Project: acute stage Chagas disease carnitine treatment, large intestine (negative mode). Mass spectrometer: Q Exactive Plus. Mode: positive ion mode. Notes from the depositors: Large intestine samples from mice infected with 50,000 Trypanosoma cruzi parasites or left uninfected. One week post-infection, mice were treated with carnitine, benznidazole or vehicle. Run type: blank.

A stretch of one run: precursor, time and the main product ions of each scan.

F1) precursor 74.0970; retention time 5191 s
m/z | rel_int
56.0501 | 43.7
57.0341 | 15.7
57.0453 | 3.8
70.0656 | 0.9
74.0969 | 100.0

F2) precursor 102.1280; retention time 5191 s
m/z | rel_int
56.9654 | 100.0
61.0080 | 7.6
70.0131 | 45.2
79.0183 | 51.4
88.0236 | 7.1
102.1280 | 11.0

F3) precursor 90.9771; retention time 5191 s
m/z | rel_int
64.0970 | 21.9
65.0391 | 37.0
73.0845 | 100.0

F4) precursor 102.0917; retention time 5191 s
m/z | rel_int
56.9654 | 100.0
61.0080 | 8.1
70.0131 | 40.1
79.0183 | 51.9
88.0234 | 9.3
102.0915 | 2.5

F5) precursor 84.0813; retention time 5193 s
m/z | rel_int
55.0549 | 1.9
56.0501 | 23.6
57.0535 | 1.9
67.0548 | 1.8
84.0811 | 100.0

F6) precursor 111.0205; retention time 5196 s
m/z | rel_int
56.9654 | 13.8
60.0449 | 9.1
68.0079 | 2.3
78.9993 | 17.1
79.0182 | 6.7
83.0607 | 4.4
88.0045 | 100.0
97.0098 | 26.3
111.0203 | 6.1

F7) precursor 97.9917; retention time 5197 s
m/z | rel_int
56.9654 | 100.0
57.0454 | 3.3
70.0656 | 5.4

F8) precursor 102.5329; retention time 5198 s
m/z | rel_int
56.9655 | 100.0
59.0609 | 4.9
60.0813 | 2.7
61.0080 | 9.6
70.0131 | 29.7
79.0183 | 37.6

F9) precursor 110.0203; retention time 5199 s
m/z | rel_int
68.9937 | 2.5
69.0452 | 11.6
72.9376 | 4.3
77.9992 | 52.6
87.0044 | 100.0
90.9480 | 2.4
96.0094 | 4.4
110.0202 | 3.7

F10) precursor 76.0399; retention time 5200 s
m/z | rel_int
58.0293 | 13.7
58.0658 | 94.1
59.0372 | 100.0
76.0397 | 86.8

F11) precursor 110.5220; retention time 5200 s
m/z | rel_int
56.9654 | 10.8
60.0450 | 7.2
68.0500 | 2.3
69.0453 | 9.4
70.0657 | 2.5
72.9376 | 3.6
77.9992 | 25.0
78.9993 | 13.1
79.0183 | 10.1
83.0607 | 4.9
87.0044 | 51.5
88.0046 | 100.0
90.9481 | 2.9
93.0450 | 2.8
96.0096 | 2.3
97.0098 | 22.7
99.0142 | 2.1

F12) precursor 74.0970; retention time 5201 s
m/z | rel_int
56.0501 | 41.3
57.0341 | 15.7
57.0453 | 2.9
57.0705 | 0.8
70.0656 | 1.1
74.0969 | 100.0
